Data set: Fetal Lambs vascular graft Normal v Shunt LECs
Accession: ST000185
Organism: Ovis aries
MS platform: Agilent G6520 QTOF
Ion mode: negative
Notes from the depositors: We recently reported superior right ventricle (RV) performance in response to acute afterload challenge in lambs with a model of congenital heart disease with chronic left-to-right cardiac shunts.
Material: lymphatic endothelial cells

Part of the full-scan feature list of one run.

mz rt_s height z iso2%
220.989 792 6.9e3 - -
221.003 798 6.5e3 - -
220.989 801 7.0e3 - -
221.020 803 6.1e3 - -
206.972 810 2.9e3 - -
562.033 815 1.1e4 - -
540.052 816 5.5e4 1 4
662.100 816 3.1e4 1 7
684.081 817 3.4e3 1 -
563.034 818 2.4e3 1 -
578.007 818 1.8e3 - -
605.997 818 1.7e3 1 -
221.002 820 6.3e3 - -
178.978 824 2.0e3 - -
179.012 824 2.0e3 - -
242.966 826 3.0e3 - -
240.969 828 4.5e3 - -
1030.012 829 2.9e3 - -
154.947 830 7.1e3 - -
207.005 830 4.2e3 - -
263.036 832 2.5e3 - -
244.965 832 2.0e3 - -
282.251 832 1.8e3 - -
171.138 833 1.7e3 - -
705.991 836 1.0e4 - -
235.005 836 5.9e3 - -
232.925 837 2.9e3 - -
249.012 838 3.6e3 - -
136.936 838 2.0e3 - -
192.995 839 4.2e3 - -
980.018 840 5.8e5 1 4
805.985 840 4.4e4 1 -
880.021 840 8.0e3 - -
983.993 840 3.5e3 - -
706.997 840 2.0e3 - -
965.999 851 7.4e4 - -
968.002 851 3.9e3 - -
194.905 852 1.8e3 - -
207.067 854 2.6e3 - -
254.900 854 1.8e3 - -
967.000 855 1.9e4 - -
283.263 855 4.1e3 1 -
866.005 861 2.7e3 - -
248.972 863 6.7e3 - -
235.005 865 6.4e3 - -
157.123 866 2.6e3 - -
221.011 874 6.1e3 - -
154.947 877 8.0e3 - -
207.066 878 3.1e3 - -
179.012 878 1.9e3 - -
179.007 883 2.0e3 - -
242.966 894 2.8e3 - -
706.994 898 1.8e3 - -
134.875 903 1.7e3 - -
255.233 913 6.3e3 - -
292.891 913 2.2e3 - -
254.900 917 2.0e3 - -
179.012 922 2.1e3 - -
235.006 925 5.6e3 - -
309.101 929 2.4e3 - -
232.924 932 5.2e3 - -
194.906 932 4.0e3 - -
272.884 932 1.7e3 - -
192.998 934 3.3e3 - -
272.882 935 2.2e3 1 31
136.936 936 2.4e3 - -
249.014 942 5.0e3 1 15
242.966 947 3.0e3 - -
179.009 947 2.0e3 - -
173.004 949 2.3e3 - -
139.000 954 2.3e3 - -
117.019 955 9.7e3 - -
133.014 956 5.2e4 1 -
275.022 956 2.4e3 - -
115.004 957 1.4e4 1 -
71.014 957 2.8e3 - -
179.011 958 2.4e3 - -
120.038 958 2.0e3 - -
207.008 960 5.3e3 - -
314.964 960 2.2e3 - -
542.068 961 5.1e3 1 -
236.989 963 3.4e3 - -
171.138 964 1.9e3 - -
192.993 965 4.7e3 - -
182.997 966 1.8e3 - -
229.012 967 2.1e4 1 -
384.967 967 3.8e3 - -
138.981 967 3.2e3 - -
157.123 967 2.7e3 - -
270.966 967 1.9e3 - -
171.006 968 3.3e4 - -
401.024 968 6.4e3 1 -
326.961 968 5.1e3 1 18
343.019 968 5.0e3 - -
459.031 968 3.7e3 - -
306.992 968 2.1e3 - -
78.959 968 2.0e3 - -
212.962 968 1.9e3 - -
431.034 969 2.2e3 - -
1040.037 969 1.8e3 - -
806.121 970 7.9e3 1 10
437.056 970 5.1e3 - -
495.059 970 2.7e3 - -
388.963 970 1.8e3 1 -
784.148 971 5.5e4 1 9
96.969 971 7.7e3 - -
207.009 971 6.3e3 - -
391.572 971 3.8e3 2 -
244.966 971 2.2e3 - -
265.042 973 5.1e4 - -
391.569 973 4.5e3 2 -
525.071 973 4.0e3 - -
531.090 973 3.4e3 - -
171.137 973 1.7e3 - -
259.022 974 3.0e4 1 -
264.038 974 3.7e3 - -
207.063 974 2.6e3 - -
555.079 974 2.6e3 - -
549.057 974 1.7e3 - -
363.009 975 1.2e4 - -
356.988 975 6.5e3 1 -
289.032 976 2.5e4 1 -
384.988 976 2.3e3 - -
194.917 976 1.8e3 - -
386.999 977 5.5e3 - -
118.942 977 4.0e3 - -
174.939 977 3.3e3 - -
252.912 980 5.9e3 - -
288.950 981 3.5e3 - -
366.924 982 1.8e3 - -
265.144 982 1.7e3 - -
258.918 986 1.7e3 - -
368.036 995 6.1e3 1 -
693.116 995 2.1e3 - -
346.055 996 7.0e4 1 3
77.040 997 9.8e3 1 -
121.029 998 1.6e5 1 1
165.019 998 1.3e5 1 1
187.001 999 4.2e3 - -
242.966 1001 3.1e3 - -
244.968 1014 2.1e3 - -
192.996 1023 3.5e3 - -
179.014 1023 2.4e3 - -
378.989 1036 7.8e3 - -
196.035 1036 2.7e3 - -
417.097 1037 2.3e3 - -
377.992 1037 2.3e3 - -
197.039 1038 8.3e4 - -
116.025 1038 1.3e4 - -
301.012 1039 7.0e3 - -
300.015 1039 1.9e3 - -
881.024 1040 1.9e3 - -
219.013 1040 1.7e3 - -
179.022 1042 3.2e3 - -
134.035 1042 2.9e3 - -
254.899 1043 1.8e3 - -
244.965 1044 2.3e3 - -
143.107 1047 1.7e3 - -
362.050 1052 6.0e4 1 3
384.031 1052 7.4e3 1 -
192.997 1054 3.0e3 - -
192.993 1056 3.2e3 - -
248.971 1058 3.5e3 - -
207.066 1067 2.9e3 - -
232.924 1075 2.8e3 - -
292.890 1083 1.9e3 - -
258.919 1084 2.0e3 - -
378.990 1087 1.9e3 - -
275.017 1088 3.8e4 1 -
296.999 1088 5.2e3 - -
254.900 1088 1.8e3 - -
191.019 1094 1.1e5 1 -
154.996 1094 3.6e3 - -
147.029 1094 3.1e3 - -
117.019 1095 5.9e3 - -
111.009 1095 3.8e3 1 -
213.000 1095 2.3e3 - -
173.008 1096 1.5e4 - -
129.019 1096 4.9e3 - -
294.993 1098 7.1e3 1 -
244.966 1098 1.8e3 - -
293.996 1099 2.3e3 - -
372.970 1101 5.3e3 1 -
309.507 1101 3.2e3 - -
780.024 1101 2.3e3 - -
742.066 1102 4.7e4 1 7
620.018 1102 1.7e4 1 6
764.047 1102 7.4e3 1 -
309.504 1102 3.0e3 2 -
207.066 1111 3.1e3 - -
226.942 1111 2.8e3 - -
366.935 1111 2.2e3 - -
207.004 1112 5.7e3 - -
232.924 1120 2.6e3 - -
235.009 1122 4.0e3 - -
184.985 1124 1.9e4 1 -
262.961 1124 4.0e3 - -
340.940 1126 5.0e3 1 15
244.962 1126 2.4e3 - -
418.914 1127 1.9e3 - -
428.025 1127 1.8e3 - -
441.039 1128 1.6e4 - -
448.001 1128 6.1e3 1 -
193.023 1128 1.8e3 - -
440.038 1129 3.0e3 - -
463.018 1129 1.9e3 - -
503.998 1129 1.9e3 - -
426.021 1130 5.0e4 1 -
396.862 1135 2.6e3 1 32
474.839 1135 1.8e3 - -
505.987 1142 1.1e4 1 6
527.960 1142 5.3e3 1 18
242.966 1142 2.9e3 - -
322.929 1143 6.3e3 - -
156.938 1143 2.9e3 - -
78.959 1144 3.5e3 - -
166.975 1145 9.0e3 1 -
400.905 1145 3.0e3 1 25
244.958 1146 4.9e3 - -
148.965 1146 2.9e3 1 -
226.941 1147 3.1e3 1 -
234.914 1148 2.1e3 - -
174.952 1148 1.7e3 - -
258.920 1154 2.4e3 1 -
433.294 1154 2.3e3 - -
192.993 1156 2.8e3 - -
706.993 1169 1.7e3 - -
166.022 1174 2.1e3 - -
442.015 1179 3.4e4 1 3
463.994 1179 5.2e3 1 -
248.970 1180 2.1e3 - -
338.987 1186 1.8e4 1 -
235.009 1187 3.6e3 - -
360.969 1188 2.6e3 - -
193.024 1191 1.7e3 - -
543.954 1193 4.2e3 - -
521.982 1194 8.4e3 - -
192.993 1194 2.4e3 - -
414.545 1195 3.5e3 2 -
433.538 1195 2.0e3 2 -
808.117 1196 6.0e4 1 11
830.096 1196 7.4e3 1 20
134.046 1196 2.4e3 - -
403.555 1197 4.5e4 2 -
194.886 1197 1.9e3 - -
197.039 1201 2.6e3 - -
412.831 1201 1.8e3 - -
191.016 1201 1.7e3 - -
235.011 1204 3.0e3 - -
776.105 1205 3.6e3 1 10
387.550 1205 3.2e3 2 -
174.957 1205 1.8e3 - -
744.083 1209 1.9e3 1 -
235.010 1216 3.9e3 - -
235.010 1234 3.3e3 - -
194.889 1236 1.7e3 - -
244.965 1237 2.2e3 - -
438.854 1239 1.7e3 - -
397.863 1240 1.8e3 - -
433.294 1250 2.1e3 - -
254.901 1254 1.8e3 - -
207.009 1259 5.8e3 - -
174.953 1261 1.8e3 - -
414.857 1262 1.8e3 - -
605.996 1265 2.1e3 - -
192.993 1265 2.1e3 - -
194.886 1265 1.8e3 - -
412.825 1273 2.2e3 - -
352.855 1275 1.8e3 - -
174.956 1276 2.0e3 - -
248.970 1276 1.9e3 - -
193.025 1276 1.7e3 - -
414.855 1284 1.7e3 - -
398.858 1286 2.2e3 - -
194.884 1289 2.1e3 - -
412.830 1292 2.1e3 - -
194.939 1295 2.4e3 - -
235.017 1298 2.7e3 - -
192.993 1301 2.1e3 - -
414.855 1308 1.8e3 - -
440.860 1311 1.9e3 - -
192.883 1316 1.8e3 - -
352.855 1317 1.9e3 - -
337.898 1317 1.7e3 - -
254.903 1321 2.0e3 - -
258.920 1324 3.3e3 - -
194.883 1326 2.0e3 - -
337.895 1327 1.9e3 - -
235.016 1329 2.9e3 - -
254.900 1333 2.0e3 - -
438.854 1333 1.9e3 - -
235.021 1341 2.3e3 - -
193.028 1345 1.7e3 - -
414.857 1346 2.2e3 - -
192.992 1350 1.9e3 - -
192.884 1354 1.8e3 - -
414.861 1357 2.9e3 - -
254.902 1357 2.1e3 - -
352.858 1357 1.8e3 - -
440.862 1359 2.0e3 - -
194.881 1361 2.0e3 - -
194.879 1374 1.8e3 - -
473.845 1375 2.0e3 - -
254.905 1375 1.8e3 - -
192.994 1385 1.8e3 - -
414.866 1389 2.6e3 1 -
254.903 1393 1.8e3 - -
194.882 1396 2.0e3 - -
475.840 1402 2.7e3 - -
473.842 1404 2.1e3 - -
908.052 1405 1.8e3 - -
370.867 1417 1.9e3 - -
518.848 1428 2.3e3 - -
235.023 1435 2.3e3 - -
192.882 1436 1.8e3 - -
194.880 1437 2.4e3 - -
116.961 1441 2.8e3 - -
440.863 1441 2.3e3 - -
578.814 1445 2.7e3 - -
193.028 1451 1.8e3 - -
235.025 1453 2.3e3 - -
254.902 1454 2.2e3 - -
276.945 1455 1.7e3 - -
173.957 1456 4.1e3 - -
156.947 1456 2.8e3 - -
518.848 1457 2.5e3 - -
414.862 1459 3.1e3 - -
179.014 1462 4.3e3 - -
276.947 1469 1.8e3 - -
412.828 1471 3.2e3 - -
194.937 1476 3.3e3 - -
274.881 1485 1.7e3 - -
258.920 1486 4.4e3 - -
438.855 1486 1.9e3 - -
193.020 1491 1.9e3 - -
436.858 1493 2.0e3 1 -
536.806 1493 1.9e3 - -
235.020 1497 2.3e3 - -
216.923 1498 1.8e3 - -
414.864 1499 3.1e3 - -
194.882 1500 2.2e3 - -
436.861 1504 1.8e3 - -
476.839 1506 2.9e3 1 -
456.831 1507 4.0e3 - -
337.897 1508 3.0e3 - -
175.043 1509 9.1e3 - -
207.067 1509 4.3e3 - -
274.881 1513 1.9e3 - -
235.023 1515 2.3e3 - -
535.807 1515 2.1e3 - -
194.938 1516 3.1e3 - -
338.895 1516 2.6e3 - -
194.881 1517 1.8e3 - -
292.891 1519 6.8e3 - -
193.020 1521 1.8e3 - -
155.947 1523 3.1e3 - -
254.902 1523 2.3e3 - -
352.855 1524 3.0e3 1 -
192.884 1527 2.1e3 - -
217.002 1531 4.0e3 - -
370.869 1532 2.4e3 - -
254.900 1532 1.9e3 - -
192.882 1534 2.0e3 - -
193.022 1535 1.8e3 - -
194.879 1536 2.3e3 - -
154.947 1537 2.4e4 - -
244.965 1537 2.1e3 - -
473.845 1540 2.6e3 - -
172.957 1541 2.9e4 - -
136.936 1541 7.3e3 - -
534.807 1542 4.3e3 - -
156.946 1542 2.4e3 - -
242.966 1549 3.3e3 - -
968.000 1549 2.3e3 - -
276.945 1549 2.0e3 - -
240.969 1550 5.6e3 - -
223.022 1550 2.0e3 - -
397.863 1551 3.8e3 - -
194.878 1551 2.2e3 - -
336.897 1552 1.1e4 - -
186.974 1552 1.8e3 - -
474.841 1553 8.9e3 - -
310.901 1555 3.0e3 1 -
475.841 1557 3.4e3 - -
234.921 1557 1.7e3 - -
335.901 1560 3.4e3 - -
440.864 1560 2.6e3 - -
174.955 1561 3.2e3 - -
410.854 1561 1.8e3 - -
119.036 1562 2.7e4 - -
232.924 1562 8.6e3 - -
476.840 1562 2.8e3 - -
156.964 1568 2.8e3 - -
412.827 1573 3.4e3 - -
338.896 1573 2.8e3 - -
578.814 1574 2.3e3 - -
254.902 1574 2.0e3 - -
438.852 1574 1.7e3 - -
395.867 1575 3.1e3 - -
440.864 1575 2.2e3 - -
